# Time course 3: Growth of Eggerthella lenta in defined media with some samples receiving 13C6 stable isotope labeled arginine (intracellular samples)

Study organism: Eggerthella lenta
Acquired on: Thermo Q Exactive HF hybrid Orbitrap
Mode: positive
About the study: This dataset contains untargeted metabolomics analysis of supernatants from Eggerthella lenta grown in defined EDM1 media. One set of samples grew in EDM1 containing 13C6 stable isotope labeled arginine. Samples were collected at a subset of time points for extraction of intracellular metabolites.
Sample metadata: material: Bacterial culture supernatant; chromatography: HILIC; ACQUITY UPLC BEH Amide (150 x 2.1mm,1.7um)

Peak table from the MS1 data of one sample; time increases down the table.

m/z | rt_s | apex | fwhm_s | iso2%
214.1504 | 397 | 1.8e5 | 3 | -
105.0448 | 397 | 1.5e5 | 12 | -
74.0844 | 397 | 6.8e4 | 8 | -
214.1121 | 398 | 2.0e5 | 4 | -
213.2074 | 398 | 8.3e4 | 19 | -
713.0674 | 398 | 3.0e5 | 4 | 93
711.0707 | 398 | 3.0e5 | 4 | -
709.0736 | 398 | 1.2e5 | 4 | -
340.0475 | 398 | 7.7e4 | 4 | -
719.0602 | 398 | 6.4e4 | 5 | -
446.0546 | 398 | 5.6e4 | 6 | -
717.0617 | 399 | 1.3e5 | 4 | -
338.0502 | 399 | 6.3e4 | 5 | -
444.0577 | 399 | 4.3e4 | 4 | -
130.0500 | 399 | 2.3e5 | 6 | -
118.0499 | 399 | 4.8e4 | 5 | -
84.9113 | 400 | 3.1e5 | 2 | -
144.0656 | 400 | 2.3e5 | 6 | -
100.0393 | 400 | 1.2e5 | 6 | -
98.0601 | 400 | 6.6e4 | 8 | -
196.1658 | 401 | 3.7e5 | 5 | -
92.0369 | 401 | 2.2e5 | 7 | -
95.0492 | 401 | 1.9e5 | 5 | -
102.1278 | 401 | 3.2e5 | 17 | -
198.1769 | 401 | 2.1e5 | 12 | -
86.9087 | 401 | 1.7e5 | 6 | -
129.1023 | 401 | 1.0e5 | 8 | -
184.1811 | 401 | 4.4e4 | 5 | -
141.9588 | 402 | 3.6e5 | 11 | -
240.0712 | 402 | 1.4e5 | 3 | -
231.1109 | 402 | 9.8e4 | 7 | -
194.1180 | 402 | 8.5e4 | 16 | -
184.9854 | 402 | 6.6e4 | 7 | -
191.0850 | 403 | 5.2e5 | 4 | -
70.0652 | 403 | 3.4e5 | 6 | -
128.1183 | 403 | 3.1e5 | 16 | -
73.0761 | 403 | 3.0e5 | 4 | -
111.0918 | 403 | 2.2e5 | 40 | -
75.0935 | 403 | 1.1e5 | 12 | -
159.9693 | 403 | 8.7e4 | 8 | -
